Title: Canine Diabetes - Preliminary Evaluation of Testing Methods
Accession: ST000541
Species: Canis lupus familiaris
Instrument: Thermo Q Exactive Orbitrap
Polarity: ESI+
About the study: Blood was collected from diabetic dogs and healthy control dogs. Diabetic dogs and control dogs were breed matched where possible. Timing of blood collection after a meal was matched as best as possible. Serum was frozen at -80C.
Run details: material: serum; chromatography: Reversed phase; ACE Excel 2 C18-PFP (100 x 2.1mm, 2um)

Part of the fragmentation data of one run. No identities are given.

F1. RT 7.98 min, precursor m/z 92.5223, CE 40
strong (>30%): 60.9580
medium (5-30%): 56.9651 58.9610 81.0145

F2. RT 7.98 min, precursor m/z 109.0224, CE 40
strong (>30%): 87.0040
medium (5-30%): 72.9369 86.0064 96.0094
weak (<5%): 77.9988

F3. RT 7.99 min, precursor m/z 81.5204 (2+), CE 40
strong (>30%): 56.9651 67.5102 76.5150

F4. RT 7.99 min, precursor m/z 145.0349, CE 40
strong (>30%): 97.0077 122.0192
medium (5-30%): 56.9651 62.9293 78.9969 84.9598 121.9661
weak (<5%): 99.0029 102.9704

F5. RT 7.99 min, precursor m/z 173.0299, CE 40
strong (>30%): 99.0033 122.0192 146.0599 148.9768 150.0144
medium (5-30%): 71.9294 72.9372 89.9398 90.9033 97.0077 107.9504 125.9608 149.9399
weak (<5%): 132.0035

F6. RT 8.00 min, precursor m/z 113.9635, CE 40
strong (>30%): 71.0291 80.0344
medium (5-30%): 72.9371 90.9476 91.0573
weak (<5%): 91.0009

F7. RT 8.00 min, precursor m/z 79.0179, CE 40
strong (>30%): 56.9651 76.5151
medium (5-30%): 60.0446 61.0398 67.5101

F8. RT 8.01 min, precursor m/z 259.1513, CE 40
strong (>30%): 135.0779 172.9512 182.9756 190.9632

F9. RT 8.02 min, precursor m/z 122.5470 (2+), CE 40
strong (>30%): 56.9650 67.5100 76.5150 79.0179 88.0231
medium (5-30%): 58.5047 70.0126 90.5259 97.0285
weak (<5%): 85.5205 88.5249

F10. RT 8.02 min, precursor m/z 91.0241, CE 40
strong (>30%): 56.9651
medium (5-30%): 79.0180

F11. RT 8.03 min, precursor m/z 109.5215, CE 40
strong (>30%): 87.0040
medium (5-30%): 72.9372 77.9988 86.0065 96.0094
weak (<5%): 90.9477

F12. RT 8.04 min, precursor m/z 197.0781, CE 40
strong (>30%): 53.9393 74.9310 92.0773 131.9740 138.0665 144.9653
medium (5-30%): 90.9473

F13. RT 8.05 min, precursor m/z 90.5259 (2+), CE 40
strong (>30%): 56.9651 67.5101 76.5151
medium (5-30%): 85.5204
weak (<5%): 88.0232

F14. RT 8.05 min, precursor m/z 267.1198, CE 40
strong (>30%): 68.2755 72.5948 73.7941 85.0121 125.6404 129.2508 152.9186

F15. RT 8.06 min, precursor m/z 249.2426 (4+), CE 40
strong (>30%): 140.1434
medium (5-30%): 70.9745 92.5013 141.1463 349.7991 361.2811 464.4189 469.0122 621.1310

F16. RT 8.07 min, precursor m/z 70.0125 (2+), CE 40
strong (>30%): 50.3149 131.6877

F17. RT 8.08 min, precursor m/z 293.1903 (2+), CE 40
strong (>30%): 81.0698 102.0913 123.1164 145.0491 202.1078
medium (5-30%): 62.0602 84.0806 99.0434 114.0511 180.2297 193.1383 198.4957 293.1905 429.6521

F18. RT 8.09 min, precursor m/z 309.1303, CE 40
strong (>30%): 309.1289
medium (5-30%): 50.2698 57.0889 132.1150 154.5077 181.4544 229.4436

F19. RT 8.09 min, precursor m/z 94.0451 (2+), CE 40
strong (>30%): 71.0291 80.0343
medium (5-30%): 59.5213 68.5265 71.5297 72.0280 80.5350 82.5370
weak (<5%): 81.0332

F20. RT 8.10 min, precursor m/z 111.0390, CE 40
strong (>30%): 56.9651 87.0040 96.0096
medium (5-30%): 72.9370 77.0129 79.0177 88.0040 88.0231 97.0096
weak (<5%): 86.0182 90.9477 98.0073

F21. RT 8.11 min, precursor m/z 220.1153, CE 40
strong (>30%): 146.0934
medium (5-30%): 75.0300 147.0977 220.1164
weak (<5%): 145.0853

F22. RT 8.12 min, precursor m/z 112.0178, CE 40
strong (>30%): 56.9651 97.0093
medium (5-30%): 77.0126 79.0180 86.0180 88.0044 88.0229 98.0070 107.0129

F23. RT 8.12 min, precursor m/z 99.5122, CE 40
strong (>30%): 56.9652
medium (5-30%): 51.9065 61.9160 77.0127 87.0040 88.0231

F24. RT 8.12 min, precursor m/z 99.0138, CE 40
strong (>30%): 56.9650 87.0040
medium (5-30%): 57.0451 88.0232 96.0091

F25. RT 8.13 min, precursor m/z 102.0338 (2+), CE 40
strong (>30%): 56.9651 67.5100 76.5152 88.0231
medium (5-30%): 58.5047 60.0448 79.0179 85.5205

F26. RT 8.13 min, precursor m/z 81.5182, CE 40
strong (>30%): 56.9651 67.5100 76.5152
medium (5-30%): 58.5048

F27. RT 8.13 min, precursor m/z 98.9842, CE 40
strong (>30%): 56.9651 87.0040 98.9840
medium (5-30%): 72.9374 88.0231 96.0092

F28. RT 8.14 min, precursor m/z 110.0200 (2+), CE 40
strong (>30%): 87.0040 96.0095 113.9634
medium (5-30%): 72.9371 87.5058 131.9740
weak (<5%): 76.5151 98.5122

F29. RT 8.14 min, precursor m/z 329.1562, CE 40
strong (>30%): 76.0024 85.1211 92.0765 124.0862 139.0320 144.1364 165.1129 277.8030

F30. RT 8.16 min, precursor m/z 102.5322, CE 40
strong (>30%): 56.9651 88.0233
medium (5-30%): 79.0179

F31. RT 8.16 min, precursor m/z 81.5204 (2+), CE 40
strong (>30%): 56.9651 67.5101
medium (5-30%): 66.5777 76.5150 85.5203
weak (<5%): 60.5607

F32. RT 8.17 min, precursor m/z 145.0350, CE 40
strong (>30%): 97.0077 122.0192
medium (5-30%): 62.9293 78.9970 84.9597 102.9703 121.9661
weak (<5%): 99.0032

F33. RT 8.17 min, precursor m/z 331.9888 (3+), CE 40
strong (>30%): 140.1434 438.1216 487.3874 707.9850
medium (5-30%): 72.3485 89.4664 211.7448 247.3626 270.8395 560.2617

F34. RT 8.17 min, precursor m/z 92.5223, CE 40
strong (>30%): 60.9580 69.5064 78.5117
medium (5-30%): 56.7876 59.3043 60.5991 70.5619 72.5327

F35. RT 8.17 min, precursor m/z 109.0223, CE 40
strong (>30%): 87.0040
medium (5-30%): 77.9987 86.0065 96.0095

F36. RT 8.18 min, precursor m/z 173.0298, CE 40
strong (>30%): 99.0033 122.0192 148.9768 150.0144
medium (5-30%): 71.9295 89.9400 90.9033 97.0074 107.9504 125.9609 130.9667 146.0604 149.9405
weak (<5%): 72.9370

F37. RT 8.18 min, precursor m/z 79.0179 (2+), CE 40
strong (>30%): 56.9651 67.5099 76.5151
medium (5-30%): 58.3471 58.6524 60.0446 61.0398 97.5598
weak (<5%): 64.0195 86.1874

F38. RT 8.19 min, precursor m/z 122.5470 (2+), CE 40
strong (>30%): 56.9650 67.5099 76.5152 79.0179 88.0231
medium (5-30%): 58.5048 70.0125 85.5206 97.0285
weak (<5%): 99.5312

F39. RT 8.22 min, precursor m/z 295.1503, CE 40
strong (>30%): 88.0214 162.0403
medium (5-30%): 56.9650 97.9918 116.0018 134.0121 204.0897 230.0694 248.0804
weak (<5%): 111.9376

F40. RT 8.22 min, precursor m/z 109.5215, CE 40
strong (>30%): 87.0040
medium (5-30%): 72.9371 77.9986 96.0094
weak (<5%): 86.0065

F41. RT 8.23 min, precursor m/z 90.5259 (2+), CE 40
strong (>30%): 56.9651 67.5099 76.5151
medium (5-30%): 58.5049 85.5204 88.0231

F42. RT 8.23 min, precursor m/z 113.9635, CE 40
strong (>30%): 71.0291 80.0344
medium (5-30%): 72.9371 91.0572
weak (<5%): 62.0240 91.0009

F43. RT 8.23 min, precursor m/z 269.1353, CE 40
strong (>30%): 123.0414 131.9747 149.9849 181.0841 269.1347
medium (5-30%): 224.9694 234.9736

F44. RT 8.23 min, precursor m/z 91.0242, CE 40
strong (>30%): 56.9651
medium (5-30%): 88.0232
weak (<5%): 79.0180

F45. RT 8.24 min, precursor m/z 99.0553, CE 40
strong (>30%): 56.9651 87.0042
medium (5-30%): 75.9628 79.0177 88.0235 90.9478 96.0095

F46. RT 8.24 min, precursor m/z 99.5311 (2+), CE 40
strong (>30%): 56.9651 76.5150 85.5203 88.0229
medium (5-30%): 67.5100 76.4678 77.0132 86.5872 87.0040 92.0820 94.0422 96.0094 131.9740 170.9263

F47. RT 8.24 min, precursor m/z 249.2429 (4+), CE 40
strong (>30%): 140.1433
medium (5-30%): 88.1071 147.1284 203.9389 240.0985 269.7423 283.5583 358.3454

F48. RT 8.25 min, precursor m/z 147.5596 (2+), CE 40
strong (>30%): 56.9651 64.9276 86.0966 123.9643 124.0151 142.0254
medium (5-30%): 88.9528 97.0078 120.0234 144.0329 160.0648 206.0702 224.0802 233.5710

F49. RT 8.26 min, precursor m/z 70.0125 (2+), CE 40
strong (>30%): 56.9650 67.5099 112.8175

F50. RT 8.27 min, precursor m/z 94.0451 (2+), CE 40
strong (>30%): 71.0291 80.0343
medium (5-30%): 59.5213 68.5265 71.5297 72.0280 80.5350 82.5370
weak (<5%): 100.0242

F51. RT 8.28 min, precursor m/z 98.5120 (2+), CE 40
strong (>30%): 56.9651 76.5151 87.0042 113.9634 131.9738
medium (5-30%): 56.0498 57.0450 67.5100 72.9372 84.5014 88.0232 96.0091 97.0096 116.9950

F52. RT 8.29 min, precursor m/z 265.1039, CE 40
strong (>30%): 89.1134 92.9582 132.0442 159.9888

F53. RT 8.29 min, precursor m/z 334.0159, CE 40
strong (>30%): 56.9650 178.0174 180.0331 196.0280 198.0435 224.0227 287.9833 305.9954
medium (5-30%): 83.9757 84.0446 146.0600 188.0705 208.0284 242.0333

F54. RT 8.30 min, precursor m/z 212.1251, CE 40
strong (>30%): 84.9594 88.9527

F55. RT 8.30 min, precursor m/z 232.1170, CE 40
strong (>30%): 54.7269 64.6197 71.7733 86.0964 93.1719 155.3106 156.7775

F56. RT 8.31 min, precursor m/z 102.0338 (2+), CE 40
strong (>30%): 56.9651 67.5100 76.5151 88.0232
medium (5-30%): 58.5049 60.0447 79.0180 85.5205

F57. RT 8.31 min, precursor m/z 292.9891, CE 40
strong (>30%): 60.8510 80.7681 86.6025 88.7814 103.4933 136.7900 286.2319

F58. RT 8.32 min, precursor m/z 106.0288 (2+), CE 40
strong (>30%): 64.0162 64.9552
medium (5-30%): 52.2100 94.3520 96.9267 98.8856 141.4147

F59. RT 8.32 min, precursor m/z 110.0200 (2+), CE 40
strong (>30%): 87.0040 96.0095
medium (5-30%): 72.9371 87.5056 113.9635 131.9740
weak (<5%): 77.9986 98.5121

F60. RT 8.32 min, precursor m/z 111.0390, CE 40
strong (>30%): 87.0041
medium (5-30%): 56.9652 72.9372 88.0041 88.0231 96.0094 97.0096
weak (<5%): 77.0129 79.0177
